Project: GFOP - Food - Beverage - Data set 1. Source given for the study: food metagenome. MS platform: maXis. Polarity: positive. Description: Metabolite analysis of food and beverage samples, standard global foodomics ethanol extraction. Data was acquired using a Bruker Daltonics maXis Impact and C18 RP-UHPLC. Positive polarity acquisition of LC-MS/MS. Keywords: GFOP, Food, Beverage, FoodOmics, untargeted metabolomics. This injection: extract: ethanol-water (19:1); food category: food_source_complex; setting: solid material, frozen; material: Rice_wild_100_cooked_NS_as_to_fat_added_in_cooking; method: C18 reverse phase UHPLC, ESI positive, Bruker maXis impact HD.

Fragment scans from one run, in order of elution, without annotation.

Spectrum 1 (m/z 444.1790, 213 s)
VERY STRONG at m/z 297.1274.
STRONG at m/z 195.0833.
MEDIUM at m/z 171.0821	194.0987	196.0869	212.1097	298.1263	299.1213	369.1477.
WEAK at m/z 110.0710	130.0498	153.0712	251.1225.

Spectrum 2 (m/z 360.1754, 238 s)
VERY STRONG at m/z 360.1768.
STRONG at m/z 251.0785	261.1356	331.1876	347.1668	349.1790	357.6727.

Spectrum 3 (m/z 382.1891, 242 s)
VERY STRONG at m/z 382.1885.
MEDIUM at m/z 89.0604	99.0455	248.1412	287.1472	303.1375	305.1625	347.1671	349.1840	375.2006	379.6765	380.1891.

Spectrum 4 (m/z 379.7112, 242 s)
VERY STRONG at m/z 248.1364.
STRONG at m/z 149.0647	207.0527	259.1148	303.1429	347.1665.

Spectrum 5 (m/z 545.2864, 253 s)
VERY STRONG at m/z 545.2871.
STRONG at m/z 542.2750	542.7803.
MEDIUM at m/z 217.1049	261.1342	305.1593	347.0958	349.1861	393.2109	437.2344	481.2639	521.2508	543.2797.
WEAK at m/z 87.0467	89.0606	133.0896	175.0946	251.0775	262.1292	394.2099	477.2257	494.0046	520.2579	542.2192	543.7753.

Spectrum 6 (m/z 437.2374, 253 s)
VERY STRONG at m/z 167.0702	181.0497.
STRONG at m/z 233.0813	378.0959.
MEDIUM at m/z 89.0622	93.0356	107.0507	121.0661	133.0911	161.0605	168.0721	182.0554	187.0774	201.0554	205.0833	218.0561	221.0837	355.1180	379.1060	387.1394	417.1540	420.1431.

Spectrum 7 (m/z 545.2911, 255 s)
VERY STRONG at m/z 545.2892.
STRONG at m/z 133.0869.
MEDIUM at m/z 89.0608	111.0440	131.0738	137.0611	155.0697	177.1098	243.1172	250.1124	261.1285	305.1577	437.2264	542.2770	542.7820	543.2747.

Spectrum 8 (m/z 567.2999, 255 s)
VERY STRONG at m/z 567.2995.
STRONG at m/z 564.2898.
MEDIUM at m/z 133.0845	217.1040	271.0614	305.1558	349.1857	393.2116	437.2350	564.7917	565.2957.
WEAK at m/z 89.0607	137.0598	177.1104	181.0507	243.1189	251.0818	261.1305	347.0950	351.1827	394.2120	438.2385	481.2611	482.2601	525.2847	542.2721	542.7744	565.7980.

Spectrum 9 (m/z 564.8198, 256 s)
VERY STRONG at m/z 133.0858.
STRONG at m/z 89.0609	111.0437	199.0992	271.0598	305.1584	349.1873	393.2116	437.2344.
MEDIUM at m/z 87.0463	99.0451	113.0580	137.0632	155.0700	177.1116	195.1207	217.1040	239.1481	243.1271	261.1279	318.9867	375.1936	419.2267	438.2468	463.2607	481.2650.

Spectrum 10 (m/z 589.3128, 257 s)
VERY STRONG at m/z 589.3116.
STRONG at m/z 586.3009.
MEDIUM at m/z 133.0862	305.1586	349.1852	393.2113	586.8067	587.3063.
WEAK at m/z 89.0617	113.0597	137.0554	155.0721	173.0775	177.1056	199.0988	217.1053	261.1314	287.1497	394.2150	437.2363	438.2355	481.2637	503.2471	525.2759	548.2751	564.2939	564.7921	565.2861.

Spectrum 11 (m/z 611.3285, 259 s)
VERY STRONG at m/z 611.3257.
STRONG at m/z 608.3138.
MEDIUM at m/z 89.0612	133.0871	349.1808	393.2098	437.2369	608.8177	609.3190.
WEAK at m/z 87.0440	111.0449	131.0703	177.1127	199.0979	217.1032	261.1309	305.1566	394.2122	438.2400	459.2225	481.2611	482.2627	521.2626	525.2885	586.3072	586.8005	609.2773	609.8201.

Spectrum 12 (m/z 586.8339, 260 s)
VERY STRONG at m/z 89.0603	133.0839.
STRONG at m/z 177.1114	239.1499.
MEDIUM at m/z 87.0456	113.0608	137.0592	155.0747	195.1224	243.1245	261.1259	287.1480	305.1583	327.2008	331.1798	349.1859.

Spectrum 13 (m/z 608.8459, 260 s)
VERY STRONG at m/z 271.0608.
MEDIUM at m/z 89.0608	133.0859	177.1126	217.1065	261.1301	272.0648	305.1584	349.1828	393.2121	437.2327	481.2628.
WEAK at m/z 155.0695	243.1223	273.0652	287.0531	287.1513	394.2181	438.2396	525.2844.

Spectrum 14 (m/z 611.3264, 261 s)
VERY STRONG at m/z 611.3259.
MEDIUM at m/z 89.0615	133.0865	261.1318	271.0592	272.0667	305.1547	393.2115	437.2367	481.2601	608.3146	608.8182	609.3171.
WEAK at m/z 87.0449	111.0427	134.0906	137.0606	177.1143	217.1053	243.1222	287.0573	333.0586	349.1831	375.2000	438.2413	525.2850	586.3096	608.2598.

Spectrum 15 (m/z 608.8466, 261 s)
VERY STRONG at m/z 271.0592.
STRONG at m/z 133.0869.
MEDIUM at m/z 87.0413	89.0598	111.0437	113.0623	125.0611	137.0631	155.0687	177.1135	199.0944	221.1381	226.1134	243.1150	272.0626	273.0681	333.0635	349.1821	350.1844	393.2105	437.2352	481.2621	525.2949.
WEAK at m/z 287.1462	306.1682	311.0788	375.2100.

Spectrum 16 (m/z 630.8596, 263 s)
VERY STRONG at m/z 89.0610	133.0849.
STRONG at m/z 177.1131	261.1314	305.1586	333.0607	349.1833	393.2087	437.2286	481.2599	629.2463.
MEDIUM at m/z 87.0457	111.0433	131.0676	155.0692	195.1228	201.1128	217.1045	221.0867	221.1395	243.1237	331.1751	375.2086	419.2275	438.2413	482.2698	525.2870	526.2988.

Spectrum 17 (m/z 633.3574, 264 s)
VERY STRONG at m/z 89.0611	133.0846	177.1129	630.3307.
STRONG at m/z 87.0452	630.8303.
MEDIUM at m/z 90.0649	99.0450	111.0464	137.0609	195.1210	225.1185	239.1497	243.1250	261.1308	287.1519	305.1573	331.1698	375.2008	393.2072	437.2371	481.2634	525.2939	630.2756	631.2661	631.3304.

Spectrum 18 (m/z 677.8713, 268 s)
VERY STRONG at m/z 677.8660.
STRONG at m/z 89.0605	133.0860	674.8550.
MEDIUM at m/z 87.0466	113.0579	137.0627	155.0699	177.1106	178.1202	217.1040	261.1298	283.1773	287.1474	305.1533	349.1830	393.2156	433.1708	437.2370	481.2629	525.2869	569.3167	674.3597	675.3666.
WEAK at m/z 375.2052.

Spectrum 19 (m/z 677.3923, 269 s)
VERY STRONG at m/z 433.1729.
STRONG at m/z 133.0859	434.1765.
MEDIUM at m/z 89.0608	131.0690	177.1122	283.1743	375.1998	393.2120	435.1754	437.2350	481.2657	674.3604	674.8586	675.2547	675.3517.
WEAK at m/z 134.0890	271.0607	569.3095.

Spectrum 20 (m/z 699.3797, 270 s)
VERY STRONG at m/z 699.3792.
MEDIUM at m/z 87.0468	89.0609	133.0865	177.1110	349.1873	393.2078	433.1760	437.2348	481.2689	525.2885	696.3643	696.8653	697.3693.
WEAK at m/z 137.0589	175.0952	177.0552	221.0873	261.1324	287.1477	305.1549	375.1991	438.2530	463.2476	482.2682	644.0049	697.8701.

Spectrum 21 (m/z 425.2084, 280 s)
VERY STRONG at m/z 177.0549.
STRONG at m/z 145.0272	147.0436.
MEDIUM at m/z 146.0295	148.0468	149.0097	149.0588	167.0255	178.0610	249.1593	279.1650.
WEAK at m/z 117.0343	119.0485.

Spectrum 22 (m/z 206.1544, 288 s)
VERY STRONG at m/z 134.0593.
STRONG at m/z 206.1540.
MEDIUM at m/z 122.0616	123.0663	133.0232	136.0730	148.0743	203.0753.

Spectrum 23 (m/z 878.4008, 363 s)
VERY STRONG at m/z 308.1259.
MEDIUM at m/z 309.1290	326.1366.

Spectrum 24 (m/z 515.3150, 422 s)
VERY STRONG at m/z 459.2489.
STRONG at m/z 104.1077.
MEDIUM at m/z 86.0976	146.9807	313.2724	460.2496	478.3311.
WEAK at m/z 184.0733	314.2780	415.2211	515.3127.

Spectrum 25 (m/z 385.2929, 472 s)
VERY STRONG at m/z 385.2938.
MEDIUM at m/z 324.3267.
WEAK at m/z 325.3327.

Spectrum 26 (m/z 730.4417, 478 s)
VERY STRONG at m/z 730.4407.
STRONG at m/z 283.2643.
MEDIUM at m/z 133.0852	284.2657	727.4393.
WEAK at m/z 89.0593	177.1114	270.3191	305.1631	481.2662	601.5223	727.9265	728.4391.

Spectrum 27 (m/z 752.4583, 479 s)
VERY STRONG at m/z 752.4540.
STRONG at m/z 283.2639.
MEDIUM at m/z 284.2667	749.4407.
WEAK at m/z 89.0617	133.0865	177.1145	184.0751	261.1283	349.1779	437.2392	481.2694	525.2874	577.5175	749.9426	750.4904.

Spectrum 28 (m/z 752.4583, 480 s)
VERY STRONG at m/z 752.4540.
STRONG at m/z 283.2639.
MEDIUM at m/z 133.0861	284.2644	749.4457	749.9495.
WEAK at m/z 87.0450	89.0576	177.1122	178.1177	184.0745	287.1496	305.1595	437.2316	481.2539	482.2685	525.2911	686.4129	708.4362	750.4425.

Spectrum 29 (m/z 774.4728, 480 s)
VERY STRONG at m/z 774.4666.
STRONG at m/z 184.0739	283.2646.
MEDIUM at m/z 133.0865	284.2673	393.2092	603.5330	604.5425	771.9667.
WEAK at m/z 89.0609	177.1118	261.1329	437.2399	481.2654	525.2826	569.3130	577.5218	631.5712	677.4874	708.4250	730.4480	771.4662	772.4470	772.4837.

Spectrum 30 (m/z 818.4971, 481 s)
VERY STRONG at m/z 818.4915.
STRONG at m/z 283.2636.
MEDIUM at m/z 133.0855	184.0733	284.2672	815.4811	815.9932.
WEAK at m/z 89.0611	177.1118	287.1449	305.1587	331.1763	349.1812	393.2094	437.2404	481.2660	525.2846	569.3237	631.5701	721.5108	730.9506	731.4384	752.4528	752.9679	753.4500	760.9377	774.4603	816.4890.

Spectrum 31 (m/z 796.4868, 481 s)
VERY STRONG at m/z 796.4799.
STRONG at m/z 283.2634.
MEDIUM at m/z 133.0854	184.0746	192.0024	284.2663.
WEAK at m/z 89.0605	177.1152	196.0751	226.0459	239.2373	261.1201	287.1565	331.1749	349.1808	350.1911	393.2090	437.2347	481.2664	482.2634	525.2944	730.4588	752.9565	793.4747	793.9760	794.4933	794.5486	794.9750.

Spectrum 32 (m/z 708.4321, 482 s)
VERY STRONG at m/z 708.4279.
STRONG at m/z 283.2639.
MEDIUM at m/z 133.0838	284.2673	705.4146	705.9174.
WEAK at m/z 261.1311	437.2360	481.2595.

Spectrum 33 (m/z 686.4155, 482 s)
VERY STRONG at m/z 686.4141.
STRONG at m/z 283.2630.
MEDIUM at m/z 133.0866	184.0736	284.2678	683.4111	683.9106.
WEAK at m/z 177.1100	239.2385	305.1497	393.2132	437.2351	481.2683.

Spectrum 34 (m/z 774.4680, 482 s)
VERY STRONG at m/z 774.4657.
STRONG at m/z 283.2625.
MEDIUM at m/z 133.0860	184.0725	284.2653	603.5342	771.4544	771.9593.
WEAK at m/z 89.0605	144.0751	177.1140	185.0747	305.1568	331.1716	349.1844	393.2141	437.2352	481.2570	482.2627	499.3603	525.2928	604.5424	631.5631	708.4239	708.9219	730.4407	752.4543	772.4564.

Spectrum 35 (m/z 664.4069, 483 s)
VERY STRONG at m/z 664.3984.
STRONG at m/z 283.2633	662.4713.
MEDIUM at m/z 114.0686	284.2678	337.2674	630.4498	631.4514	644.4647	645.4632.
WEAK at m/z 133.0875	276.1730	308.1956	393.2103	437.2353	525.2839	622.0261	632.4559	661.4039	661.8918	662.3978.

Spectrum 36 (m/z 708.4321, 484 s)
VERY STRONG at m/z 708.4285.
STRONG at m/z 283.2633.
MEDIUM at m/z 133.0860	284.2683	705.4188.
WEAK at m/z 89.0613	155.0687	177.1122	393.2089	437.2404	463.2552	481.2725	525.2812	705.9180	706.4189.

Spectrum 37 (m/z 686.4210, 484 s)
VERY STRONG at m/z 686.4122.
STRONG at m/z 283.2636.
MEDIUM at m/z 133.0862	184.0738	284.2669	683.4043	683.9037.
WEAK at m/z 89.0614	177.1131	283.1759	349.1807	393.2097	437.2353	481.2640	684.4124.

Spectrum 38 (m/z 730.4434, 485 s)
VERY STRONG at m/z 730.4409.
STRONG at m/z 283.2634.
MEDIUM at m/z 133.0869	284.2684	727.4279.
WEAK at m/z 89.0613	155.0693	177.1121	239.2365	285.2675	287.1494	305.1536	393.2158	437.2396	481.2619	727.9340	728.4312.

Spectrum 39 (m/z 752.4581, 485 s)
VERY STRONG at m/z 752.4531.
STRONG at m/z 283.2639.
MEDIUM at m/z 133.0865	284.2672	749.4435.
WEAK at m/z 89.0592	177.1132	287.1513	345.2390	437.2368	481.2608	525.2828	686.4186	730.4399	749.9450	750.4483.

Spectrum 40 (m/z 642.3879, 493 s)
VERY STRONG at m/z 642.3895.
STRONG at m/z 283.2645.
MEDIUM at m/z 284.2673.
WEAK at m/z 133.0890	177.1086	639.3734	639.8796	640.3778.

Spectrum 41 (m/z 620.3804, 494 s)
VERY STRONG at m/z 540.0070.
STRONG at m/z 477.9904	558.0176.
MEDIUM at m/z 283.2628	289.9430	331.9546	351.9582	393.9715	413.9767	415.9731	455.9885	457.9831	475.9949	541.0085	620.3719.
WEAK at m/z 290.9266	291.9373	333.9494	352.9470	353.9565	373.9622	411.9802	478.9842.

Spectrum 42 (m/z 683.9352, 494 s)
VERY STRONG at m/z 283.2626.
STRONG at m/z 184.0748.
MEDIUM at m/z 133.0878	239.2394	284.2609.

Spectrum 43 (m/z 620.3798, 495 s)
VERY STRONG at m/z 540.0060.
STRONG at m/z 475.9947	477.9909	558.0177.
MEDIUM at m/z 283.2630	289.9436	331.9516	353.9560	393.9709	413.9756	415.9727	455.9887	457.9877	541.0080	559.0172	620.3762.
WEAK at m/z 245.9344	269.9372	287.9478	290.9253	291.9410	329.9547	333.9521	351.9611	373.9635	395.9667	478.9891	494.0089.

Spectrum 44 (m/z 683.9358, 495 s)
VERY STRONG at m/z 184.0721	283.2616.
STRONG at m/z 284.2697.

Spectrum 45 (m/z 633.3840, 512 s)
VERY STRONG at m/z 633.3835.
MEDIUM at m/z 283.2631	284.2672.
WEAK at m/z 311.2955	525.2925.

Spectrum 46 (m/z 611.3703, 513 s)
VERY STRONG at m/z 611.3701.
STRONG at m/z 283.2646.
MEDIUM at m/z 284.2695	609.3305.
WEAK at m/z 133.0862	311.2931.

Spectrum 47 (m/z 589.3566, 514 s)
VERY STRONG at m/z 589.3563.
MEDIUM at m/z 283.2630.
WEAK at m/z 73.0304	133.0866	284.2689	311.2945	347.1693	375.1965	393.2118	435.2216	437.2357	479.2439	525.2993	558.0125	567.3058	586.3461	587.5439.

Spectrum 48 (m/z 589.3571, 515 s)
VERY STRONG at m/z 589.3556.
MEDIUM at m/z 283.2631	284.2659.
WEAK at m/z 133.0879	311.2938	391.1972	587.4398	587.5443.

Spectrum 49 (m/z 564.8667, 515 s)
VERY STRONG at m/z 283.2636.
MEDIUM at m/z 284.2664.
WEAK at m/z 133.0862	285.2704	311.2916	347.1687.

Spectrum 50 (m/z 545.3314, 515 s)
VERY STRONG at m/z 545.3304.
STRONG at m/z 283.2632.
MEDIUM at m/z 284.2665.
WEAK at m/z 391.1987.

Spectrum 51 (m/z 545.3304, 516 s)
VERY STRONG at m/z 545.3304.
STRONG at m/z 283.2636.
MEDIUM at m/z 284.2677.
WEAK at m/z 99.0453	133.0843.
